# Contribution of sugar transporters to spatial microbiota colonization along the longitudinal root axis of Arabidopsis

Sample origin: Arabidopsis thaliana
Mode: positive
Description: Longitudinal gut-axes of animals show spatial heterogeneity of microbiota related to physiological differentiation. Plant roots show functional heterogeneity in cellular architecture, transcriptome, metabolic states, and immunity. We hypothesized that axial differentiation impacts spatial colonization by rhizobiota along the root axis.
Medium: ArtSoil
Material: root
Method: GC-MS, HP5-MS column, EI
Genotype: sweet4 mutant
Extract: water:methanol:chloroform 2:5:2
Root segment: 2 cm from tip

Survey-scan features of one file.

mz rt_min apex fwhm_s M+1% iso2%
171.1 5.11 4.2e5 1 18 8
66.0 5.11 3.7e4 2 - -
186.1 5.11 2.7e4 1 18 10
64.0 5.11 1.7e4 2 - -
151.0 5.11 2.2e5 1 14 9
258.0 5.11 4.6e4 1 23 9
204.1 5.11 4.5e4 1 19 9
192.0 5.11 1.8e4 1 - -
94.5 5.11 1.4e4 2 - -
162.0 5.11 1.3e4 1 - -
137.0 5.11 1.3e4 1 - -
191.1 5.23 1.8e4 2 18 11
117.0 5.23 1.4e4 2 - -
184.0 5.30 2.4e5 2 11 4
214.0 5.30 1.0e5 1 12 -
229.1 5.30 3.9e4 1 14 -
103.0 5.30 3.7e4 2 - -
143.0 5.30 3.1e4 1 - -
140.0 5.30 2.0e4 1 9 -
120.0 5.30 1.5e4 1 15 7
75.0 5.33 8.3e4 2 - -
89.0 5.33 3.9e4 1 - -
200.1 5.33 3.0e5 1 12 5
108.0 5.33 4.2e4 1 - -
199.0 5.33 3.3e4 2 - -
88.0 5.33 3.2e4 2 - -
80.0 5.33 2.7e4 1 - -
81.0 5.33 1.8e4 1 8 13
119.0 5.33 1.5e4 2 - -
157.0 5.33 1.4e4 1 - -
104.0 5.33 1.3e4 2 - -
191.1 5.35 3.9e4 1 18 10
103.1 5.35 3.1e4 2 - -
281.0 5.37 6.6e4 1 27 18
133.0 5.37 1.6e4 3 - -
221.1 5.38 1.8e5 1 23 12
263.1 5.38 4.8e4 1 26 26
205.0 5.38 1.6e4 1 25 -
207.0 5.38 1.4e4 2 22 11
175.0 5.38 1.3e4 1 22 21
160.0 5.39 1.3e4 1 20 8
132.1 5.44 1.3e4 2 - -
71.1 5.48 2.5e4 1 - -
85.1 5.48 1.8e4 1 - -
113.1 5.54 3.1e4 2 14 -
281.1 5.61 2.8e4 1 27 18
71.1 5.72 2.5e4 1 - -
102.1 5.80 3.5e4 3 - -
131.1 5.85 5.6e4 2 - -
152.0 5.91 2.0e5 1 14 4
166.1 5.91 2.9e4 2 - -
167.1 5.91 2.3e4 1 16 5
207.0 5.94 2.0e5 1 21 12
295.1 5.94 5.5e4 1 32 18
71.1 6.11 3.1e4 1 - -
85.1 6.11 2.3e4 2 - -
207.0 6.15 2.5e5 1 20 13
295.1 6.15 6.7e4 1 32 18
191.0 6.15 1.5e4 2 19 -
199.1 6.16 5.9e4 1 12 5
117.1 6.20 1.4e5 1 14 5
191.1 6.20 3.8e4 1 24 8
190.1 6.20 3.6e4 1 - -
219.1 6.20 1.4e4 1 19 12
133.0 6.20 1.4e4 2 - -
173.1 6.29 2.1e4 1 14 -
154.0 6.55 1.3e4 1 - -
201.1 6.60 5.2e4 1 16 5
83.1 6.60 1.9e4 1 - -
71.1 6.61 1.6e4 2 - -
187.1 6.66 1.4e4 1 18 7
103.0 6.67 1.5e4 2 - -
116.1 6.68 1.8e5 1 13 -
102.1 6.85 2.8e4 1 - -
82.1 6.86 1.5e4 1 - -
169.1 6.86 3.8e4 1 13 2
154.1 6.86 3.8e4 1 - -
83.1 6.86 3.5e4 1 10 -
97.1 6.86 3.3e4 1 12 6
87.1 6.86 1.9e4 1 - -
126.0 6.86 1.5e4 2 - -
139.1 6.86 1.5e4 2 - -
281.0 6.91 2.9e4 2 30 20
83.1 6.93 3.6e4 1 - -
154.1 6.93 3.5e4 2 12 -
169.1 6.93 3.5e4 2 14 -
97.1 6.93 3.1e4 1 14 -
87.1 6.93 1.8e4 2 - -
126.0 6.93 1.4e4 2 - -
139.1 6.93 1.3e4 2 - -
82.1 6.93 1.3e4 2 - -
84.1 6.98 7.0e4 2 9 -
265.1 6.98 4.9e4 2 17 6
226.1 6.98 3.4e4 2 15 4
183.1 6.98 3.2e4 2 - -
142.1 6.98 1.8e4 2 - -
211.1 6.98 1.6e4 2 - -
152.0 7.06 6.7e4 2 13 5
167.1 7.06 2.3e4 2 18 7
147.1 7.12 2.3e6 2 17 8
73.1 7.12 1.5e6 2 10 11
133.0 7.12 7.6e5 1 - -
146.1 7.12 3.1e5 1 - -
160.0 7.12 1.9e5 1 16 25
86.0 7.12 1.9e5 2 - -
100.0 7.12 1.8e5 2 11 17
72.0 7.12 1.7e5 2 - -
134.0 7.12 1.5e5 2 - -
89.0 7.12 1.4e5 2 10 6
131.0 7.12 1.4e5 2 - -
103.0 7.12 1.2e5 1 14 14
205.1 7.12 9.9e4 1 19 10
190.1 7.12 9.2e4 1 19 9
135.0 7.12 6.4e4 2 12 2
174.0 7.12 6.1e4 1 - -
117.0 7.12 5.1e4 1 - -
132.0 7.12 4.8e4 1 - -
119.0 7.12 4.5e4 1 13 9
70.0 7.12 3.8e4 2 - -
88.0 7.12 2.9e4 2 - -
66.0 7.12 2.6e4 2 - -
87.0 7.12 2.6e4 2 - -
115.0 7.12 2.5e4 2 - -
118.0 7.12 2.1e4 2 - -
116.0 7.12 1.7e4 1 - -
61.0 7.12 1.5e4 2 9 -
71.0 7.12 1.3e4 2 - -
220.1 7.12 5.5e5 1 19 9
235.1 7.12 5.2e5 1 20 9
163.0 7.12 3.9e4 1 20 9
175.0 7.12 1.5e4 1 - -
155.0 7.14 4.7e4 1 15 8
355.1 7.15 3.1e4 1 36 20
267.0 7.15 2.3e4 2 26 19
71.1 7.20 1.6e4 2 - -
86.1 7.26 2.7e4 2 - -
187.1 7.38 1.4e4 1 15 9
180.1 7.46 7.7e4 1 16 5
165.0 7.46 2.5e4 1 15 7
86.1 7.51 1.7e4 2 - -
281.1 7.52 9.1e4 1 30 17
369.1 7.52 3.4e4 2 38 22
241.0 7.56 7.5e4 1 16 9
89.0 7.67 2.1e4 1 14 -
132.1 7.67 1.5e5 1 13 -
73.1 7.67 1.4e5 2 11 -
211.0 7.68 2.1e4 1 17 10
71.1 7.73 4.6e4 2 - -
85.1 7.73 2.9e4 2 11 -
228.1 7.92 2.3e5 1 13 4
73.1 7.92 1.9e5 2 10 -
184.0 7.92 1.1e5 2 11 4
134.0 7.92 8.4e4 2 11 19
110.0 7.92 6.5e4 1 5 -
281.0 7.96 2.7e4 1 32 18
144.1 7.99 1.3e5 1 14 6
218.1 7.99 2.8e4 1 25 11
169.0 8.03 1.3e4 2 - -
169.0 8.07 1.3e4 1 14 8
281.0 8.16 7.0e4 2 30 21
369.1 8.16 2.2e4 2 38 27
74.1 8.17 1.4e4 2 - -
171.1 8.18 9.5e4 2 19 16
189.1 8.18 9.3e4 1 19 9
99.0 8.18 2.1e4 2 - -
146.1 8.18 1.5e4 1 - -
180.1 8.27 3.1e4 2 18 5
106.0 8.27 1.7e4 2 - -
117.1 8.27 4.2e4 1 15 11
116.0 8.27 1.9e4 1 - -
103.0 8.27 1.3e4 2 - -
131.1 8.28 5.9e4 2 12 -
179.0 8.32 5.6e4 1 - -
105.0 8.32 3.1e4 1 - -
135.0 8.32 3.1e4 1 15 6
110.0 8.33 2.3e4 2 5 -
175.1 8.42 1.4e5 1 15 1
190.2 8.42 2.7e4 1 18 -
201.1 8.46 2.5e4 1 18 5
117.0 8.46 1.8e4 2 - -
131.0 8.50 2.6e4 2 - -
84.1 8.52 4.6e4 1 - -
174.1 8.57 3.5e5 1 18 8
73.1 8.57 1.0e5 2 - -
100.0 8.57 4.1e4 1 15 9
86.0 8.57 3.5e4 2 - -
133.0 8.57 1.7e4 2 - -
158.1 8.62 5.5e4 1 16 5
71.1 8.64 1.6e4 3 - -
218.1 8.65 2.2e4 1 - -
205.1 8.65 1.6e5 2 25 -
117.0 8.65 6.6e4 2 - -
103.0 8.65 6.0e4 2 - -
87.0 8.65 1.8e4 2 - -
85.1 8.65 1.4e4 3 - -
116.0 8.65 1.2e4 2 - -
299.1 8.66 8.4e6 2 - -
300.1 8.66 3.2e6 2 - -
314.1 8.66 2.4e6 2 26 14
301.1 8.66 1.8e6 2 18 5
